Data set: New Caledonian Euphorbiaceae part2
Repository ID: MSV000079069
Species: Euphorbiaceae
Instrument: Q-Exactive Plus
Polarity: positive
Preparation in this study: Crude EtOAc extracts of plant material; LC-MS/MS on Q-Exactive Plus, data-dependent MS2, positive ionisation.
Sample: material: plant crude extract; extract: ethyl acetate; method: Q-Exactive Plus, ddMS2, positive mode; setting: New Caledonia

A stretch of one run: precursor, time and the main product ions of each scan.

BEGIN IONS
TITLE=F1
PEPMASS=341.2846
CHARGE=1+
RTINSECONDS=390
95.086 999
109.102 766
187.148 571
107.086 538
81.070 457
121.101 441
119.086 423
161.133 419
135.117 379
149.133 360
147.117 338
145.101 296
159.117 295
133.101 288
175.149 286
93.070 283
323.274 282
173.133 257
85.065 247
163.148 227
123.117 224
201.164 222
END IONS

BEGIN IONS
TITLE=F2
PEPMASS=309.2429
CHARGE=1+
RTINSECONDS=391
121.102 999
135.117 736
81.071 560
95.086 517
93.070 488
67.055 482
107.086 376
165.128 302
133.101 299
69.071 298
79.055 270
109.102 250
147.117 239
83.086 235
149.133 233
151.112 228
119.086 193
97.102 183
277.216 176
64.097 169
137.096 160
161.133 158
END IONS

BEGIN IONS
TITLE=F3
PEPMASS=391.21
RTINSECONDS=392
275.128 999
317.139 699
149.024 139
233.081 97
335.149 96
276.132 89
318.142 79
330.178 47
END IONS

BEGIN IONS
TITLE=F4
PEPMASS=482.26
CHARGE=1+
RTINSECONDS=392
357.131 999
353.173 432
358.134 428
369.132 258
297.110 236
354.176 201
370.135 137
345.131 130
339.121 117
285.110 99
298.113 81
69.071 74
325.141 61
413.194 59
340.122 51
144.102 41
END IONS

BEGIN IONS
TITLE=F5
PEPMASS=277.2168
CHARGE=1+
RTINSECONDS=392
121.102 999
93.071 637
135.117 629
81.071 584
67.055 492
95.086 420
107.086 383
79.055 317
277.217 260
149.133 203
83.086 200
133.102 186
109.102 185
147.117 150
119.086 148
69.071 135
91.055 129
159.117 109
105.070 101
145.101 100
161.133 89
55.055 88
END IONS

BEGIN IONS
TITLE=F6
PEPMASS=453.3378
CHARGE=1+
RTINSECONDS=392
107.086 999
95.086 923
119.086 828
109.102 810
121.102 797
201.164 735
161.133 726
189.164 709
133.101 622
135.117 619
187.148 599
147.117 588
175.148 575
81.071 517
159.117 511
173.133 471
203.179 460
123.117 438
163.148 407
93.070 402
407.330 387
177.164 343
END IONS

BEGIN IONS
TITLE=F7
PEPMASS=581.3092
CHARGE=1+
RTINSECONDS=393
357.131 999
353.172 520
369.131 366
297.110 249
371.146 140
285.110 128
339.121 111
358.135 107
64.090 92
325.141 65
354.176 65
549.282 61
END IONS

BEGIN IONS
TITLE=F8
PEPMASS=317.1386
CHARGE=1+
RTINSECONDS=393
275.128 999
233.081 616
219.065 102
276.131 96
237.076 62
317.139 46
234.084 44
END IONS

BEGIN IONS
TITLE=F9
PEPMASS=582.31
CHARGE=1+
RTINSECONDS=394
357.131 999
353.172 551
369.131 370
358.134 355
297.110 250
354.176 220
371.146 174
370.135 138
339.120 122
285.110 115
325.142 76
298.114 67
412.184 52
372.148 51
359.136 46
340.123 44
311.125 41
END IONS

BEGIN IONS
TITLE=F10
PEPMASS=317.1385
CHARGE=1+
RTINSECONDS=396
275.128 999
233.081 664
219.065 178
276.131 101
234.084 48
317.139 43
237.076 42
END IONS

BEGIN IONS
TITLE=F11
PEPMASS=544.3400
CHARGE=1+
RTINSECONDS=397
275.128 999
317.139 616
276.131 297
318.142 210
233.081 127
329.175 77
69.071 65
335.149 54
END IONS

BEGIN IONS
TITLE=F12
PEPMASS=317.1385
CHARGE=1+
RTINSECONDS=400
275.128 999
233.081 688
219.065 145
276.131 94
234.084 55
317.139 43
237.076 42
END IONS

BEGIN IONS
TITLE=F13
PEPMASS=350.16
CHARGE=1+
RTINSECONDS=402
289.143 999
233.081 725
290.146 351
309.112 325
189.006 259
199.026 234
174.990 219
185.011 123
234.084 122
211.027 119
171.032 111
331.154 104
215.021 93
167.037 90
131.001 80
170.995 46
169.016 46
181.052 43
275.129 43
253.050 42
155.000 42
213.042 41
END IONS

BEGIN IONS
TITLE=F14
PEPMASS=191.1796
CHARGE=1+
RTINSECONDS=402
191.180 999
135.117 812
121.101 660
95.086 641
109.102 465
107.086 417
149.133 368
93.070 292
69.071 229
83.086 190
163.028 129
81.070 124
105.963 95
97.102 86
79.055 76
55.055 62
57.071 57
136.120 55
119.002 55
145.017 48
133.101 47
67.055 47
END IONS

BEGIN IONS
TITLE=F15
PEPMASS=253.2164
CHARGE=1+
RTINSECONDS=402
69.071 999
95.086 980
81.070 911
83.086 765
97.102 613
133.101 521
109.102 505
217.195 478
55.055 462
57.071 432
147.117 406
67.055 370
161.133 357
107.086 347
193.196 343
123.117 337
121.101 316
119.086 296
135.117 294
93.071 235
111.117 212
105.070 208
END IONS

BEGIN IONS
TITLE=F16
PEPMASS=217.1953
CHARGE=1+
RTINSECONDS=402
217.195 999
133.101 606
147.117 530
161.133 524
119.086 426
135.117 350
121.101 350
95.086 349
109.102 305
105.070 300
81.070 295
175.148 232
91.055 215
107.086 210
93.070 208
123.117 142
67.055 141
79.055 102
69.071 89
57.071 82
149.133 76
55.055 74
END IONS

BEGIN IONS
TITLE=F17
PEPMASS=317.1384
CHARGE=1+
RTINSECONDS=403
275.128 999
233.081 652
219.065 113
276.131 96
234.084 51
317.139 42
END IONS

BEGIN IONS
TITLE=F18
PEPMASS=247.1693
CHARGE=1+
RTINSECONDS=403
201.164 999
133.101 392
177.091 254
159.117 244
119.086 241
145.101 209
107.086 176
95.086 146
173.132 114
131.086 109
105.070 109
121.101 103
202.167 102
93.070 95
247.169 88
81.070 87
147.117 76
163.075 65
161.133 61
69.070 59
55.055 57
109.102 55
END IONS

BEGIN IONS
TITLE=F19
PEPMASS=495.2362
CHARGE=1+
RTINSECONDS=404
463.209 999
339.120 623
297.109 395
371.146 246
464.212 201
297.074 159
369.129 144
340.124 110
89.060 102
367.189 69
353.134 63
325.142 52
311.124 49
END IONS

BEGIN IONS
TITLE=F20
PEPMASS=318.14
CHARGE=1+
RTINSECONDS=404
275.128 999
233.081 711
276.131 317
234.084 173
219.065 126
237.076 62
195.029 61
END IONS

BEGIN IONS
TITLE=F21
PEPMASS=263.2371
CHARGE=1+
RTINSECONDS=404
95.086 999
81.070 935
67.055 645
109.102 631
123.117 272
263.237 261
245.226 223
93.070 190
121.101 190
133.101 186
107.086 166
147.117 159
69.071 156
57.071 154
83.086 138
161.133 125
135.117 115
119.086 112
79.055 111
137.133 111
149.133 104
175.148 95
END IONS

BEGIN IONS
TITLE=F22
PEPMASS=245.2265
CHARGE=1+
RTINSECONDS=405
245.226 999
133.101 765
147.117 639
95.086 616
161.132 602
121.101 524
81.070 518
119.086 499
175.148 484
93.070 425
163.148 391
107.086 388
105.070 328
149.133 323
91.055 317
109.101 317
67.055 309
135.117 272
189.164 251
69.071 231
57.071 188
123.117 178
END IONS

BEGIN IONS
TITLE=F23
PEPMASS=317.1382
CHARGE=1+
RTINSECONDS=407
275.128 999
233.081 648
219.065 134
276.131 99
234.084 45
END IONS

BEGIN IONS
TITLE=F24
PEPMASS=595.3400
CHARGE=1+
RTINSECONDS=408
529.283 999
511.272 774
531.299 479
495.241 365
480.217 226
496.248 215
530.286 180
512.276 140
532.302 75
513.288 71
494.234 69
63.892 49
513.254 45
481.217 44
497.254 42
371.147 41
END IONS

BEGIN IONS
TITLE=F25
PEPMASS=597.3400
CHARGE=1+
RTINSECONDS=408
531.281 999
513.269 941
497.239 471
530.288 455
512.276 446
533.296 425
532.293 380
498.244 295
482.215 272
496.242 244
514.270 213
481.220 124
534.296 77
515.284 77
495.238 70
511.268 69
515.246 68
529.280 58
END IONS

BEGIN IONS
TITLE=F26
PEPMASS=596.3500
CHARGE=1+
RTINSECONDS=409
529.284 999
511.273 831
531.292 711
530.287 560
512.277 513
495.242 443
496.247 410
513.271 377
480.218 272
532.303 258
497.245 225
533.296 208
481.222 158
482.216 83
498.246 74
494.233 74
515.286 54
END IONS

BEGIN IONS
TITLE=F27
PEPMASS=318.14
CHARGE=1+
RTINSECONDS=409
275.129 999
233.082 971
276.132 313
219.066 274
234.085 206
195.029 66
177.019 58
220.069 55
END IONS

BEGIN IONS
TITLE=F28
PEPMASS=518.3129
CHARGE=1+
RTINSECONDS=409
275.128 999
317.139 334
233.081 240
81.071 129
276.134 122
303.160 116
109.102 114
114.092 57
318.145 54
95.086 53
313.147 48
159.117 46
149.133 45
345.172 43
107.086 42
END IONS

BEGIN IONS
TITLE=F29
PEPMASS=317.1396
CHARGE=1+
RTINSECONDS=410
275.129 999
233.082 795
219.066 236
276.132 103
234.085 63
END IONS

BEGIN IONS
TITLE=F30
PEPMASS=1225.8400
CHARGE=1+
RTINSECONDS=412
1113.745 999
1112.742 807
1225.834 657
1085.750 544
1084.747 456
1207.824 286
1197.842 239
1114.747 185
1206.822 178
1196.838 155
1179.826 116
832.564 114
1086.751 98
646.426 95
858.565 95
705.466 95
833.564 90
1178.823 71
575.391 62
647.432 53
1198.853 52
773.527 51
END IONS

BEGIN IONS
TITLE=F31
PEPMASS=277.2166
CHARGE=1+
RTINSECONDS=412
93.070 999
121.101 625
107.086 612
79.055 491
135.117 469
81.070 382
95.086 269
67.055 259
105.070 241
69.071 214
133.101 187
149.133 182
119.086 179
91.055 170
55.055 159
109.102 133
147.117 119
83.086 103
277.217 101
235.169 69
161.132 65
57.071 64
END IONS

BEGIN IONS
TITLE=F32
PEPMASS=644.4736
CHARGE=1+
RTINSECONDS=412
236.149 999
474.379 574
456.369 289
388.233 282
406.244 245
144.102 204
644.473 106
626.463 96
58.066 93
475.382 82
89.060 66
162.112 53
END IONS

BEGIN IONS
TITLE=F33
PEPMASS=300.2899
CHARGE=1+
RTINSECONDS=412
62.061 999
57.071 124
71.086 110
283.263 84
95.086 73
85.102 57
282.279 46
81.070 44
END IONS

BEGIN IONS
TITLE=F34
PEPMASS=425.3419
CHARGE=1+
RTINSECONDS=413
95.086 999
121.101 782
109.101 741
81.070 702
135.117 683
107.086 648
69.071 509
119.086 471
123.117 468
147.117 462
133.101 434
149.133 422
161.133 422
93.070 380
203.143 358
425.344 342
175.148 331
145.101 299
105.070 295
159.117 274
189.164 273
163.148 263
END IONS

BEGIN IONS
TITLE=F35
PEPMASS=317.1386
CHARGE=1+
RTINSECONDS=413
275.128 999
233.081 737
219.065 159
276.131 89
237.076 55
234.085 47
195.029 45
317.139 42
END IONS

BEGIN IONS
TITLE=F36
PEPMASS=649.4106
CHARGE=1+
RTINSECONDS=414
177.055 999
145.029 168
178.058 135
195.065 97
203.180 60
205.159 43
END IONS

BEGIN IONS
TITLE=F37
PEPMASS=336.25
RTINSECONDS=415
189.006 999
191.001 864
174.990 784
157.016 584
176.986 577
159.011 475
227.038 338
185.011 333
187.006 327
170.995 324
171.012 307
225.042 277
169.016 270
190.009 250
203.021 243
172.990 238
131.000 231
175.994 218
155.000 215
205.016 210
276.131 201
156.997 197
END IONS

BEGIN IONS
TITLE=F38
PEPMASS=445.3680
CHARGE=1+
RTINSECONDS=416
95.086 999
81.070 797
69.071 665
71.086 613
57.071 564
109.102 511
135.117 480
97.102 464
83.086 450
85.102 449
133.101 434
107.086 408
93.070 397
145.101 388
121.102 382
159.117 363
147.117 350
111.117 314
161.133 310
149.133 294
123.117 292
131.086 278
END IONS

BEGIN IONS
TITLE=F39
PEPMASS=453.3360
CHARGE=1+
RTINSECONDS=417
189.164 999
453.336 834
175.148 720
119.086 558
95.086 421
135.117 408
121.102 387
191.180 320
107.086 278
109.102 249
161.133 236
133.101 232
81.071 215
93.070 205
147.117 198
203.180 193
201.164 181
149.133 170
63.914 165
123.117 156
159.117 141
177.164 140
END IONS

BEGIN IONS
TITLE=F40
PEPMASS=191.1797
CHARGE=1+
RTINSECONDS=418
191.180 999
121.102 714
95.086 652
135.117 627
107.086 361
109.102 327
69.071 237
93.070 190
149.133 154
83.086 129
97.102 125
81.071 113
123.117 58
55.055 55
122.105 40
136.120 37
79.055 36
57.071 33
96.089 32
163.149 30
END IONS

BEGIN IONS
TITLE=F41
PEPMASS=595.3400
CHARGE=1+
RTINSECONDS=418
467.283 999
465.268 688
294.076 497
449.235 310
531.300 278
451.251 265
262.086 264
450.243 228
280.097 186
468.287 173
511.272 159
261.078 130
491.258 129
281.106 124
463.252 120
466.271 110
529.283 84
447.215 76
263.093 72
245.048 69
277.109 62
513.287 57
END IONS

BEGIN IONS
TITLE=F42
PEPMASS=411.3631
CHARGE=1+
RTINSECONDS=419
95.086 999
163.148 925
107.086 702
121.102 611
149.133 583
109.102 526
189.164 486
81.071 468
135.117 417
177.164 380
203.180 377
175.149 347
93.071 293
123.117 272
119.086 272
161.133 262
147.117 243
133.102 230
191.180 218
69.071 169
187.148 156
411.364 154
END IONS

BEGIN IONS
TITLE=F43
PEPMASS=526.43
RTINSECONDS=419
89.061 999
275.128 331
133.086 318
317.140 183
233.081 47
69.071 40
END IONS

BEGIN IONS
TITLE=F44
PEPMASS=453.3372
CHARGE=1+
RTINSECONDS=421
205.159 999
229.159 678
233.154 565
163.112 361
435.327 344
215.144 318
109.102 289
121.102 287
95.086 286
107.086 276
201.164 272
247.169 254
187.148 252
119.086 241
189.164 240
133.102 225
175.112 211
175.149 199
145.102 183
81.070 182
149.133 181
453.341 180
END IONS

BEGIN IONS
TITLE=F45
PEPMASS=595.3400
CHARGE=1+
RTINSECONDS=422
467.283 999
449.235 673
294.076 481
371.147 357
465.268 354
262.086 288
451.251 269
280.097 206
450.241 198
261.078 178
468.288 161
447.219 148
281.105 141
263.094 130
463.251 125
432.197 125
245.048 120
245.084 87
466.267 66
291.100 64
448.224 61
452.255 61
END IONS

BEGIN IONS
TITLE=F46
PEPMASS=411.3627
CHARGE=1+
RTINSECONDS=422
95.086 999
163.148 741
107.086 616
121.102 555
109.102 508
149.133 463
135.117 417
189.164 386
81.071 373
175.148 309
133.102 287
119.086 267
161.133 255
203.180 251
93.070 240
177.164 238
123.117 237
147.117 219
187.148 184
201.164 149
69.071 147
105.070 139
END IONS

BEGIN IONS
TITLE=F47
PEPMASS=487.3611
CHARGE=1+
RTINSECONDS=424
487.361 999
303.159 142
345.169 61
233.081 33
64.051 23
304.163 19
64.047 14
END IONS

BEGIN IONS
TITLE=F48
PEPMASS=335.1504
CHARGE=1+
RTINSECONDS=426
275.128 999
233.081 491
189.006 223
174.990 146
169.016 115
276.131 93
219.066 91
177.021 76
185.011 76
317.138 73
157.016 70
155.001 64
191.037 58
179.036 55
183.032 53
95.086 49
167.001 49
170.994 48
195.031 46
143.000 44
201.006 43
181.016 42
END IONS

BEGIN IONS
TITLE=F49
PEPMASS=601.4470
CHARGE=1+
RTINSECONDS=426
583.436 999
584.439 199
361.237 176
333.242 133
249.149 130
565.426 128
413.305 107
319.227 77
347.222 64
377.268 52
431.316 52
415.284 47
END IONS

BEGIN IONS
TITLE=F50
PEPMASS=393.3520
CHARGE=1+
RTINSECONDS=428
95.086 999
81.071 675
137.133 640
109.102 556
121.102 354
123.117 337
393.352 322
107.086 320
187.148 295
135.117 292
175.148 278
149.133 272
147.117 251
133.101 248
189.164 223
105.070 214
119.086 209
201.164 209
159.117 203
203.180 203
161.133 203
255.211 193
END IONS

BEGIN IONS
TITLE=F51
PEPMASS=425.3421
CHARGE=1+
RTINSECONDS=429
95.086 999
109.102 812
135.117 699
121.101 690
81.071 635
107.086 603
147.117 546
123.117 526
133.101 523
149.133 504
161.133 486
119.086 446
175.148 418
69.071 407
159.117 373
187.148 358
173.133 340
93.070 335
145.101 333
425.346 327
163.148 326
201.164 317
END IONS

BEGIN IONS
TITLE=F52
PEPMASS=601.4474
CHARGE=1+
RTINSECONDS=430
583.436 999
263.164 418
584.439 199
333.242 169
565.426 113
303.232 106
361.238 99
413.304 95
317.248 72
301.216 69
319.227 67
89.060 60
315.232 60
399.288 53
415.284 43
431.315 42
81.070 42
END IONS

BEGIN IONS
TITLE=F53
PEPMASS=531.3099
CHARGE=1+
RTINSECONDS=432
339.121 999
340.124 115
297.110 94
END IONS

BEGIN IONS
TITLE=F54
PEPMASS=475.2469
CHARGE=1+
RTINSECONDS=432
351.121 999
407.184 254
352.124 130
363.121 90
405.168 48
408.188 46
339.121 45
END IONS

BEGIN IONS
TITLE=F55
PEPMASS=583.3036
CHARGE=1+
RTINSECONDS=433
391.115 999
392.119 126
255.063 117
243.063 98
311.125 72
373.104 67
331.093 46
END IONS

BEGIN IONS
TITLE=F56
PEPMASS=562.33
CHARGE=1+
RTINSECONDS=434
309.112 999
351.123 700
221.081 640
310.116 327
107.050 324
352.126 284
233.081 252
222.085 117
247.060 110
69.071 107
234.084 68
369.133 60
105.034 44
END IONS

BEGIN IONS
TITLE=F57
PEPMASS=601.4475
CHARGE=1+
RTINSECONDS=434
583.437 999
263.164 333
399.290 252
361.238 226
584.441 205
333.243 198
565.426 182
347.222 174
319.227 103
413.306 100
303.232 84
417.301 76
331.226 70
359.222 68
317.248 62
315.232 61
415.284 50
301.215 49
377.270 48
363.254 48
431.317 48
547.418 46
END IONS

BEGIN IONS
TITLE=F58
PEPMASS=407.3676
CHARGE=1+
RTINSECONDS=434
95.086 999
81.070 699
109.102 644
121.101 582
135.117 503
107.086 490
147.117 464
137.133 463
123.117 402
407.368 375
161.133 374
189.164 364
69.071 362
133.101 349
119.086 261
149.133 260
93.070 258
175.148 256
227.180 206
187.148 206
83.086 205
201.164 203
END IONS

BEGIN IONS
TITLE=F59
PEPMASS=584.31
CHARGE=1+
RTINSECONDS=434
391.115 999
392.119 341
255.063 129
243.063 95
311.125 68
373.105 68
263.164 59
331.094 54
END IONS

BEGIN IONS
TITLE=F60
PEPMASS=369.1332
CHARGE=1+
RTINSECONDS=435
309.113 999
221.081 326
107.050 152
253.050 144
165.019 102
310.116 93
351.123 88
247.060 81
105.034 60
271.061 49
END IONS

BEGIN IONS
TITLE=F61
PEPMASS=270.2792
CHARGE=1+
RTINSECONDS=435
158.154 999
71.086 913
270.280 822
57.071 767
159.158 52
END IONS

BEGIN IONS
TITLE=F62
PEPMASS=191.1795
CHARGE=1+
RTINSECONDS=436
121.101 999
191.180 902
135.117 859
95.086 735
107.086 606
109.101 554
93.070 434
69.071 363
149.133 276
81.070 221
83.086 190
97.102 139
123.117 110
55.055 105
79.055 94
67.055 86
122.105 78
57.071 66
136.120 60
110.105 54
105.070 46
133.101 41
END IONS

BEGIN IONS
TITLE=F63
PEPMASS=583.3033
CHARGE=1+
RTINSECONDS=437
391.115 999
255.063 141
392.118 119
243.063 98
311.125 87
373.105 58
331.094 51
END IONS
